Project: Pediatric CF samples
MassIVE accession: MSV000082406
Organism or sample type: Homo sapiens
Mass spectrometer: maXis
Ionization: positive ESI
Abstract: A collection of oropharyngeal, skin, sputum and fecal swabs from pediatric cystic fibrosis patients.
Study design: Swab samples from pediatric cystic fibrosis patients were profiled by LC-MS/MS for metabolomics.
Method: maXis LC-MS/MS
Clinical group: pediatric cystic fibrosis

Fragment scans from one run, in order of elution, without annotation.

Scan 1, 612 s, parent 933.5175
M 5-20% at m/z 139.1179; 149.0853; 227.1749; 283.2014; 297.2227; 308.1652; 441.3256; 447.2014; 449.0667; 465.0591; 490.3569; 497.3191; 513.3926; 523.1409; 653.2559; 929.2037; 929.7309; 930.6481; 930.6975; 931.6024; 931.7170.
Vs 50-100% at m/z 933.5212.

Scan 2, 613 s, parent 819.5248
W 0-5% at m/z 233.1729; 277.2160; 309.0192; 430.1028; 471.3701; 817.5260.
M 5-20% at m/z 177.1153; 337.0145; 356.0334; 373.0456; 429.1015; 467.1524; 485.1662; 541.2230; 597.2852; 816.5646; 817.0706; 817.5798.
S 20-50% at m/z 411.0893; 815.5536; 816.0612.
Vs 50-100% at m/z 355.0275.

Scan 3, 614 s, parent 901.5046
W 0-5% at m/z 133.0900; 277.2247; 293.2088; 376.9814; 399.3296; 421.0688; 509.1328; 521.2010; 631.3054; 636.3289; 827.4236; 897.6232; 897.6993; 897.7440; 898.6017; 898.6684; 899.4832.
M 5-20% at m/z 283.2622; 635.3460; 898.7516; 899.6517.
Vs 50-100% at m/z 901.5008.

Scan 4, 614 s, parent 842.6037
S 20-50% at m/z 99.0772; 159.1366; 186.1246; 291.2169; 389.2486; 407.3045; 415.3116; 447.3091; 679.4629; 795.5455; 839.4705.
Vs 50-100% at m/z 117.0904; 157.1209; 175.1304; 233.1738; 563.3761; 838.4619; 839.5583; 839.6459; 840.5778; 840.6628; 842.5974.

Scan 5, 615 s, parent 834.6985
M 5-20% at m/z 117.0919; 175.1358; 233.1716; 249.1932; 283.2615; 291.2180; 309.2292; 311.2937; 369.0027; 407.1290; 409.2694; 537.2612; 549.4268; 621.4142; 639.3388; 831.5513; 831.6494; 831.6874; 832.6272.
S 20-50% at m/z 310.2816; 834.7023.
Vs 50-100% at m/z 309.2794.

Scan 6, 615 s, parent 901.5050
W 0-5% at m/z 133.0918; 159.1178; 243.1031; 283.2547; 284.2654; 307.2660; 375.2146; 376.9956; 421.0848; 429.2620; 434.0630; 435.2010; 635.3459; 845.4193; 897.6767; 897.7463; 898.6234; 899.5959.
M 5-20% at m/z 898.6979; 898.7458; 899.6680.
Vs 50-100% at m/z 901.5046.

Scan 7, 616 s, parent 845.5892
M 5-20% at m/z 273.1862; 506.3335; 738.4991.
S 20-50% at m/z 117.0874; 186.1226; 233.1732; 244.1669; 302.2081; 389.2505; 447.2929; 505.3380; 563.3733; 621.4102; 679.4550; 795.5427; 842.1033; 842.5993; 843.1137; 843.5486; 843.6381.
Vs 50-100% at m/z 175.1295; 845.5853.

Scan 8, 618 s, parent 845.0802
M 5-20% at m/z 117.0933; 157.1200; 175.1309; 215.1460; 233.1733; 244.1666; 273.1864; 302.2064; 360.2504; 389.2469; 447.2924; 505.3328; 563.3732; 621.4166; 679.4499; 737.4977; 795.5494.
S 20-50% at m/z 186.1248; 842.1003; 842.6027; 843.0990.
Vs 50-100% at m/z 845.0796.

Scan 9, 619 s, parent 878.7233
M 5-20% at m/z 117.0904; 133.0870; 175.1350; 194.1574; 209.1465; 286.9957; 311.2939; 395.0348; 482.3786; 495.3449; 507.1210; 545.1820; 619.2440; 696.6063; 808.5679; 810.5893; 844.5889; 845.0767; 845.5956.
S 20-50% at m/z 310.2791; 878.7217.
Vs 50-100% at m/z 309.2778.

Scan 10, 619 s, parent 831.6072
M 5-20% at m/z 250.1996; 371.2350; 381.3523; 828.7211.
S 20-50% at m/z 115.0739; 157.1227; 177.1151; 251.1882; 313.1968; 331.2221; 389.2523; 407.3080; 447.2967; 517.3758; 738.4962; 828.5989; 829.5706.
Vs 50-100% at m/z 117.0901; 175.1322; 233.1767; 309.2782; 829.6327.

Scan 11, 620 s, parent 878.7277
M 5-20% at m/z 133.0847; 183.2093; 221.1379; 233.1744; 273.2575; 277.2208; 311.2869; 335.3011; 376.9877; 519.3749; 808.6066; 809.5880; 810.6074; 844.5666; 845.0709; 875.6235; 876.5596; 876.6301.
S 20-50% at m/z 310.2812; 845.5743; 878.7365.
Vs 50-100% at m/z 309.2803.

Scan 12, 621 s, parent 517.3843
W 0-5% at m/z 81.0731; 83.0522; 101.0613; 114.0644; 131.0823; 145.1050; 149.1348; 171.1354; 179.1833; 195.1430; 231.1081; 251.1311; 253.1377; 255.2299; 261.1522; 515.3914.
M 5-20% at m/z 177.1230; 234.1189; 236.1344; 517.3882.
Vs 50-100% at m/z 233.1145; 235.1275.

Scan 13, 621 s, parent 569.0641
S 20-50% at m/z 97.0808; 117.0918; 123.0823; 153.0893; 164.9226; 175.1329; 213.1112; 223.1399; 243.1724; 279.1957; 438.2917; 566.4825; 567.3697; 567.4076.
Vs 50-100% at m/z 233.1768; 309.2796; 389.2487; 447.2897; 505.3229; 563.3709; 566.4418; 567.4449.

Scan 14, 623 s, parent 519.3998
W 0-5% at m/z 109.1108; 113.0591; 135.1187; 161.0957; 174.1338; 234.9114; 255.2274; 299.2022; 485.5172; 491.3863; 516.3547; 516.4001.
M 5-20% at m/z 81.0710; 109.0668; 161.1294; 171.1392; 234.1200; 517.3801.
S 20-50% at m/z 236.1346; 519.4019.
Vs 50-100% at m/z 233.1131; 235.1293.

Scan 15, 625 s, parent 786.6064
M 5-20% at m/z 109.1039; 219.2130; 231.2076; 277.2154; 294.2445; 328.3191; 380.2449; 445.2318; 447.2968; 473.3567; 531.4160; 604.5141; 720.5396; 784.5464.
S 20-50% at m/z 260.2395; 588.5336; 783.5349; 784.6052.
Vs 50-100% at m/z 184.0718; 309.2790; 783.5926; 786.6150.

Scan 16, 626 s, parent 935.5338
M 5-20% at m/z 97.1073; 129.0692; 143.0997; 226.9545; 239.1330; 243.1233; 243.1627; 281.1703; 305.2478; 307.2823; 327.2117; 355.0284; 471.3077; 589.4470; 636.4479; 891.6136; 932.6035; 932.6882; 933.5322; 933.6198; 933.7100.
Vs 50-100% at m/z 935.5363.

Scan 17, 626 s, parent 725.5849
M 5-20% at m/z 133.1028; 150.1383; 159.1172; 175.1432; 199.1680; 200.1715; 220.1128; 283.2620; 285.2701; 397.2799; 397.3857; 414.2781; 439.3185; 453.3891; 505.3311; 563.4235; 655.5098; 722.5081; 723.4763; 723.5670.
S 20-50% at m/z 284.2669.
Vs 50-100% at m/z 725.5853.

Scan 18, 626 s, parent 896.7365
M 5-20% at m/z 89.0610; 124.0881; 133.0825; 150.1317; 177.1139; 183.2092; 219.1759; 221.1383; 223.0853; 271.2592; 284.2654; 291.1869; 419.2883; 455.3090; 455.3566; 468.1976; 549.2031; 893.5339; 894.0898; 894.5298.
S 20-50% at m/z 896.7442.
Vs 50-100% at m/z 283.2624.

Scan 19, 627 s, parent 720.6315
M 5-20% at m/z 117.0895; 155.0815; 166.1297; 175.1296; 177.1130; 191.1309; 211.1421; 215.1446; 226.9484; 227.1626; 233.1734; 411.3517; 447.2856; 505.3354; 679.4716; 701.5233; 703.6110; 717.5169; 718.5031.
S 20-50% at m/z 284.2660.
Vs 50-100% at m/z 283.2605; 720.6364.

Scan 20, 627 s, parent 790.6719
W 0-5% at m/z 465.3659.
M 5-20% at m/z 133.0836; 133.1076; 149.0634; 164.9390; 177.1605; 201.1595; 233.1081; 249.1479; 310.2831; 315.2871; 445.2899; 447.2786; 720.5309; 786.5942; 787.5424; 787.6158; 788.6047; 790.6727.
S 20-50% at m/z 184.0706; 311.2954.
Vs 50-100% at m/z 309.2811.

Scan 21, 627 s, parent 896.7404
M 5-20% at m/z 133.0856; 137.1013; 177.1144; 213.1794; 309.2979; 335.2143; 337.1619; 365.1905; 442.3873; 517.2883; 545.3713; 611.4982; 849.4465; 892.6097; 893.5861; 893.6292; 893.7058; 894.6426; 894.8077; 895.1069.
S 20-50% at m/z 284.2650.
Vs 50-100% at m/z 283.2625.

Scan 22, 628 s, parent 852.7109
W 0-5% at m/z 127.1544; 149.1319; 159.1169; 177.1145; 177.1321; 227.2353; 279.2271; 285.1969; 291.2203; 308.2471; 315.2881; 438.7870; 783.5669; 849.5043; 850.5835.
M 5-20% at m/z 284.2629; 327.2862; 849.6951; 850.4979; 850.7192; 852.7062.
Vs 50-100% at m/z 283.2622.

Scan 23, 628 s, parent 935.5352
W 0-5% at m/z 333.2025; 380.2435; 394.2660; 443.3405; 447.3425; 455.3366; 603.4421; 655.5307; 742.5031; 817.6027; 933.7311.
M 5-20% at m/z 153.0903; 199.0176; 212.1255; 229.1411; 355.0476; 465.3988; 636.2659; 931.6510; 933.5097; 933.6780.
Vs 50-100% at m/z 935.5364.

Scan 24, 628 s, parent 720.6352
W 0-5% at m/z 117.0754; 199.1862; 211.1126; 230.1945; 263.2029; 283.1771; 291.1891; 309.2510; 317.1834; 425.2842; 470.2982; 521.4004; 554.3699.
M 5-20% at m/z 117.0904; 137.0950; 165.0912; 285.2699; 336.1919; 717.4854; 720.6259.
S 20-50% at m/z 284.2650.
Vs 50-100% at m/z 283.2609.

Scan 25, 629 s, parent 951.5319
M 5-20% at m/z 99.0786; 109.0614; 133.0859; 187.1130; 247.2064; 291.1547; 305.2441; 339.3216; 394.2335; 429.0139; 534.3024; 637.4290; 751.5948; 759.9838; 763.5267; 845.1126; 882.5824; 948.5388; 949.5665; 949.6408.
S 20-50% at m/z 949.7004.
Vs 50-100% at m/z 951.5281.

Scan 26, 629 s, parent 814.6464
M 5-20% at m/z 117.0907; 118.0965; 175.1382; 184.0717; 199.2017; 200.1774; 227.1638; 285.2631; 291.2175; 323.2589; 594.4619; 602.4723; 627.4247; 678.6063; 810.5519; 811.5943; 811.6888; 812.5344; 812.5876; 812.6488.
S 20-50% at m/z 199.1731.
Vs 50-100% at m/z 814.6464.

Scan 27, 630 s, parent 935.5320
M 5-20% at m/z 109.1032; 187.1473; 191.1844; 200.1029; 207.1016; 211.1256; 213.0438; 237.1063; 259.2083; 275.1317; 315.2984; 383.3625; 393.0153; 412.0082; 413.0290; 879.4725; 885.5927; 932.5904; 933.6115; 933.7105; 933.7682.
Vs 50-100% at m/z 935.5344.

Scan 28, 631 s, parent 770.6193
M 5-20% at m/z 86.0977; 122.1053; 133.0862; 184.0708; 186.1264; 199.1685; 222.1402; 233.1143; 239.1265; 283.2643; 291.1570; 351.2941; 408.3694; 415.2876; 465.3639; 709.5094; 767.3928; 767.5350; 768.5134; 768.5950; 768.6307.
Vs 50-100% at m/z 770.6236.

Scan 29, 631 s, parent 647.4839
M 5-20% at m/z 81.0718; 133.1024; 149.1326; 155.1095; 164.9196; 214.0323; 237.1182; 255.2280; 281.2228; 295.2034; 321.2459; 323.2677; 325.2091; 335.2204; 336.2197; 337.1039; 355.2772; 361.2021; 362.1938; 644.5241.
S 20-50% at m/z 645.4714.
Vs 50-100% at m/z 647.4835.

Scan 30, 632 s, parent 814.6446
M 5-20% at m/z 175.1420; 233.1704; 241.2139; 277.2204; 283.2623; 285.2674; 389.2501; 456.3040; 465.3390; 468.3757; 486.3528; 505.3459; 561.4247; 601.4745; 678.5909; 678.6296; 679.5997; 810.5854; 811.6025.
S 20-50% at m/z 199.1662; 812.6083.
Vs 50-100% at m/z 814.6509.

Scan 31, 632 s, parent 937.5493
W 0-5% at m/z 113.0617; 274.1822; 283.2595; 309.2719; 323.0338; 395.0198; 413.0416; 414.0361; 469.0966; 470.0944; 525.1607; 526.1560; 653.3514; 712.3536; 767.4204; 881.4953; 933.6357; 934.6760; 935.6871; 935.8160.
S 20-50% at m/z 935.5317.
Vs 50-100% at m/z 937.5503.

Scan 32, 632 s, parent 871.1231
S 20-50% at m/z 101.0975; 115.0754; 157.1115; 186.1221; 215.1548; 244.1616; 273.2011; 291.2148; 299.7382; 389.2744; 425.3251; 465.3374; 621.4255; 708.6474; 737.4966; 867.6758; 868.5991; 868.6970; 869.1677.
Vs 50-100% at m/z 117.0910; 175.1330; 871.1194.

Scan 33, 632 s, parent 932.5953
M 5-20% at m/z 169.1211; 393.0111; 411.0168; 414.0403; 451.0868; 526.1629; 579.2092; 581.2238; 582.2311; 712.3660; 767.4183; 841.4882; 842.5042.
S 20-50% at m/z 395.0222; 467.0800; 470.1012; 523.1414; 525.1609; 655.2953; 711.3652.
Vs 50-100% at m/z 413.0352; 469.0971.

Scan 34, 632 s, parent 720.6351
W 0-5% at m/z 107.0857; 253.2152; 285.2669; 349.2585; 384.4549; 564.3735; 717.5410; 718.5373.
M 5-20% at m/z 115.0754; 117.0906; 175.1292; 177.1140; 271.2582; 284.2699; 380.2501; 411.3640; 505.3385; 563.3776; 621.4120; 679.4667; 720.6275.
Vs 50-100% at m/z 283.2639.

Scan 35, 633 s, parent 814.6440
M 5-20% at m/z 100.0836; 161.1068; 175.1354; 184.0728; 190.0863; 200.1397; 231.2164; 233.1682; 271.1642; 284.2632; 291.2229; 468.3658; 563.3814; 634.5861; 810.6038; 811.5331; 811.5872; 811.6252; 812.6049.
S 20-50% at m/z 117.0916; 678.6064.
Vs 50-100% at m/z 814.6501.

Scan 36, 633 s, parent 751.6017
M 5-20% at m/z 87.0456; 107.0812; 155.1100; 188.1547; 249.1469; 273.1895; 309.2773; 310.2881; 311.2913; 429.3023; 610.4636; 680.4375; 684.4783; 748.5130; 748.6062; 749.4375; 749.5327; 749.9511.
S 20-50% at m/z 227.2007; 312.2975; 749.5988.
Vs 50-100% at m/z 751.6046.

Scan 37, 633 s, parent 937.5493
W 0-5% at m/z 283.2595; 395.0244; 396.0202; 396.0491; 413.0332; 414.0329; 469.0926; 470.1006; 525.1581; 526.1563; 767.4158; 879.4594; 881.4896; 935.7072.
S 20-50% at m/z 935.5336.
Vs 50-100% at m/z 937.5494.

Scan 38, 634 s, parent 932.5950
M 5-20% at m/z 412.0233; 414.0385; 451.0886; 523.1394; 656.3075; 709.3466; 712.3529; 765.3907; 842.5097.
S 20-50% at m/z 393.0081; 411.0187; 467.0800; 470.0979; 526.1594; 581.2205; 655.2949; 711.3541; 841.4910.
Vs 50-100% at m/z 395.0230; 413.0335; 469.0956; 525.1599.

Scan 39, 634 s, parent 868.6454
S 20-50% at m/z 186.1240; 234.1770; 262.1957; 270.7058; 291.2157; 300.2330; 331.2274; 349.2544; 389.2639; 407.2921; 447.2905; 616.4532; 679.4574; 737.4989; 795.5392; 865.6807; 866.6614.
Vs 50-100% at m/z 117.0923; 175.1315; 233.1725; 708.6484; 868.6432.

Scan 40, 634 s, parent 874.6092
M 5-20% at m/z 389.2481; 487.3114; 621.4116; 795.5407.
S 20-50% at m/z 117.0883; 157.1193; 175.1329; 186.1250; 215.1422; 273.1857; 309.2750; 313.1967; 447.2907; 505.3311; 563.3754; 679.4606; 871.1306; 871.6322; 872.6119; 873.0982.
Vs 50-100% at m/z 872.1240; 874.5974.

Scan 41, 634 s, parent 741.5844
M 5-20% at m/z 145.0991; 149.0413; 151.1142; 157.1219; 161.1342; 205.1916; 209.1194; 219.1453; 230.9842; 309.2699; 324.1774; 359.2152; 385.2263; 403.2398; 412.6518; 415.0397; 437.2120; 461.3374; 483.3843; 580.5370; 739.5496.
Vs 50-100% at m/z 741.5834.

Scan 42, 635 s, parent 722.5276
M 5-20% at m/z 133.0855; 175.1329; 183.1006; 195.1205; 199.1662; 214.1351; 228.8317; 233.1709; 369.2545; 407.3090; 411.3589; 495.3286; 563.3605; 622.4158; 679.4759; 719.5020; 719.5457; 720.4827; 720.5353.
S 20-50% at m/z 284.2661.
Vs 50-100% at m/z 283.2632; 720.6346.

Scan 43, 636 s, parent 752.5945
M 5-20% at m/z 149.0979; 165.0886; 179.1817; 228.2113; 229.2069; 241.2415; 266.1456; 291.1908; 311.3016; 312.2964; 313.2987; 331.2358; 429.2923; 464.3558; 471.3046; 475.0884; 617.4593; 669.4893; 709.5533; 748.6107; 749.5832.
Vs 50-100% at m/z 227.2001.

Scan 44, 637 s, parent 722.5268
M 5-20% at m/z 157.0992; 157.1218; 175.1273; 184.0693; 199.1687; 283.3032; 290.8935; 380.2435; 411.3633; 441.3137; 447.2996; 505.3291; 554.8724; 563.3746; 564.3766; 719.5131; 720.5504.
S 20-50% at m/z 117.0901; 233.1745; 284.2653.
Vs 50-100% at m/z 283.2627; 720.6309.

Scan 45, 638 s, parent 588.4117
S 20-50% at m/z 117.0894; 157.1157; 159.1392; 173.1202; 175.1361; 291.2110; 301.1502; 313.1984; 331.2021; 331.2250; 409.2672; 409.7689; 496.8281; 563.3781; 585.4164; 585.4683; 586.4586.
Vs 50-100% at m/z 233.1723; 307.1889; 389.2494; 447.2888; 505.3263.

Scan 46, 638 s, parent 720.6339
W 0-5% at m/z 233.1852; 281.2502; 283.1764; 285.2720; 371.2378; 411.3538; 496.3361; 505.3380; 563.3790; 621.4260; 622.4121; 679.4675; 717.4927; 718.4891; 718.5577; 718.6136.
M 5-20% at m/z 117.0922; 175.1342; 184.0706; 720.6243.
S 20-50% at m/z 284.2680.
Vs 50-100% at m/z 283.2621.

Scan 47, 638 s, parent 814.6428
M 5-20% at m/z 158.9690; 199.1705; 231.2076; 283.2625; 284.2650; 296.2541; 303.1206; 337.1073; 356.3465; 407.2937; 485.3029; 653.5868; 678.5976; 810.6207; 811.6817; 812.5788.
S 20-50% at m/z 635.5748; 652.5893; 811.5841; 812.6172.
Vs 50-100% at m/z 634.5754; 814.6491.

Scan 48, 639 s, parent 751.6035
M 5-20% at m/z 128.0812; 149.0988; 221.1934; 246.0857; 295.1163; 309.2762; 310.2788; 312.2937; 325.2339; 355.2547; 431.2654; 499.3428; 549.3390; 561.4096; 617.3802; 749.6386; 750.0550.
S 20-50% at m/z 227.1982; 311.2932; 749.5137; 749.5511.
Vs 50-100% at m/z 751.6010.

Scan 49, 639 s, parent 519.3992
W 0-5% at m/z 101.9163; 117.0576; 127.0769; 146.9945; 149.0942; 193.0826; 209.1325; 217.1137; 233.1051; 378.2945; 391.3184; 418.3353; 516.3786; 517.3762; 517.4319; 517.4619.
M 5-20% at m/z 107.0961; 147.1186; 203.1049; 236.1314.
S 20-50% at m/z 519.3987.
Vs 50-100% at m/z 235.1295.

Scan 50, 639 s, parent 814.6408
M 5-20% at m/z 184.0678; 207.1773; 224.1697; 227.1338; 233.1791; 261.2205; 309.2781; 367.2595; 451.4081; 603.4914; 616.5612; 635.5723; 652.5809; 678.6010; 811.6005; 811.6370; 812.5412; 812.5964; 812.6581.
S 20-50% at m/z 653.6008.
Vs 50-100% at m/z 634.5801; 814.6443.

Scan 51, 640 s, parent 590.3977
M 5-20% at m/z 149.0603; 175.1324; 199.1690; 215.1624; 307.1836; 313.1967; 319.1877; 351.2194; 379.2379; 389.2466; 467.3138; 487.3261; 503.3353; 505.3418; 524.3443; 525.3774; 563.3665; 587.4255; 588.4367.
S 20-50% at m/z 447.2904; 587.5435.
Vs 50-100% at m/z 590.3982.

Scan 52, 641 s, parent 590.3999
M 5-20% at m/z 175.1291; 186.1202; 233.1730; 307.1800; 313.1996; 319.1839; 331.2080; 380.2464; 380.7614; 390.2585; 438.3063; 448.2861; 496.3206; 505.3367; 563.3822; 564.4009; 588.4328.
S 20-50% at m/z 389.2505; 447.2955; 587.5472; 588.5540.
Vs 50-100% at m/z 590.3984.

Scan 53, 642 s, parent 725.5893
W 0-5% at m/z 199.1691; 284.2698; 291.2190; 389.2460; 438.2831; 443.3077; 447.3081; 482.3302; 505.3317; 525.8495; 583.3986; 621.4147; 679.4531; 721.5932; 722.6227.
M 5-20% at m/z 115.0743; 117.0921; 157.1025; 175.1331; 283.2651; 723.5697.
Vs 50-100% at m/z 725.5882.

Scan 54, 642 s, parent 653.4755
M 5-20% at m/z 99.0785; 111.1130; 149.0617; 252.2694; 265.2558; 266.2548; 282.2763; 300.2933; 317.2090; 338.1119; 343.2270; 361.2347; 373.2282; 411.3696; 485.2752; 508.4145; 592.5048; 638.6102.
S 20-50% at m/z 401.2252; 651.5166.
Vs 50-100% at m/z 337.1031; 653.4719.

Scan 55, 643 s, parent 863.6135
M 5-20% at m/z 447.2932; 564.3818.
S 20-50% at m/z 99.0820; 115.0783; 157.1210; 235.1557; 291.2161; 309.2213; 349.2540; 465.3430; 502.8731; 505.3392; 541.3929; 558.4194; 674.4937; 853.5950; 861.5593; 861.6207; 861.6580.
Vs 50-100% at m/z 117.0907; 175.1320; 233.1736.

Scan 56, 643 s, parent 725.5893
W 0-5% at m/z 117.0942; 149.0974; 226.9478; 244.1662; 380.7465; 409.2636; 429.2836; 525.3428; 525.8521; 554.3649; 563.3762; 722.5865; 723.5348; 723.6002.
M 5-20% at m/z 175.1327; 199.1701; 283.2640; 284.2652; 447.2948; 505.3387; 679.4555.
Vs 50-100% at m/z 725.5880.

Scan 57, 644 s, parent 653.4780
M 5-20% at m/z 95.0885; 97.1015; 119.0885; 137.0803; 137.1383; 139.1204; 155.1032; 179.1053; 181.0112; 207.1209; 209.1244; 282.2870; 317.2068; 339.1176; 373.2276; 401.2282.
S 20-50% at m/z 345.2343; 651.5182; 651.5562.
Vs 50-100% at m/z 337.1033; 338.1010; 653.4749.

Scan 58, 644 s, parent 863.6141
M 5-20% at m/z 137.1043; 251.1887; 262.2029; 405.2952; 614.4396; 732.5492.
S 20-50% at m/z 99.0777; 115.0749; 117.0922; 215.1507; 291.2155; 309.2233; 349.2561; 407.3063; 425.3058; 447.2935; 483.3602; 523.3784; 563.3742; 616.4633.
Vs 50-100% at m/z 175.1325; 233.1748.

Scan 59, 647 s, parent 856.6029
M 5-20% at m/z 115.0777; 117.0968; 159.1377; 200.1209; 284.2708; 319.2116; 383.2417; 465.3392; 563.3580; 642.4312.
S 20-50% at m/z 157.1212; 175.1335; 233.1727; 283.2634; 291.2121; 852.6202; 853.6035; 854.1268; 854.7241.
Vs 50-100% at m/z 852.7155; 853.7190; 854.6346.

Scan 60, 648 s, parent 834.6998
W 0-5% at m/z 115.0752; 177.1084; 215.1439; 227.2363; 233.1788; 266.2229; 295.2614; 302.2088; 315.2842; 441.3546; 447.2897; 634.5699; 790.5953; 832.5786.
M 5-20% at m/z 175.1273; 183.2095; 310.2798; 311.2850; 353.2987; 831.6200.
S 20-50% at m/z 834.6992.
Vs 50-100% at m/z 309.2791.

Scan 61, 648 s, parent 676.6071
W 0-5% at m/z 89.0648; 96.0454; 177.1080; 223.1655; 226.9436; 229.1452; 239.1468; 255.1633; 255.2173; 260.2490; 261.1791; 267.1187; 271.2580; 389.2285; 391.2463; 574.3434; 673.5084; 674.5522.
M 5-20% at m/z 284.2646; 337.1085; 365.1317.
Vs 50-100% at m/z 283.2633.

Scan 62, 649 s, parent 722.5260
W 0-5% at m/z 283.1724; 349.2599; 389.2485; 438.7829; 521.4015; 680.4617; 719.5169; 720.5105; 722.5272.
M 5-20% at m/z 117.0903; 175.1304; 233.1752; 447.2851; 505.3351; 563.3790; 621.4097; 670.4538; 679.4538; 719.5456.
S 20-50% at m/z 284.2652; 720.6317.
Vs 50-100% at m/z 283.2622.

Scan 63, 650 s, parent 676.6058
W 0-5% at m/z 93.0688; 118.0954; 123.1283; 151.0740; 161.1005; 203.1109; 240.1533; 267.1139; 281.2439; 361.2310; 396.3739; 415.3155; 475.3904; 674.5067; 676.6014.
M 5-20% at m/z 95.0857; 284.2668; 337.1095; 365.1350; 599.3284; 673.4852.
Vs 50-100% at m/z 283.2627.
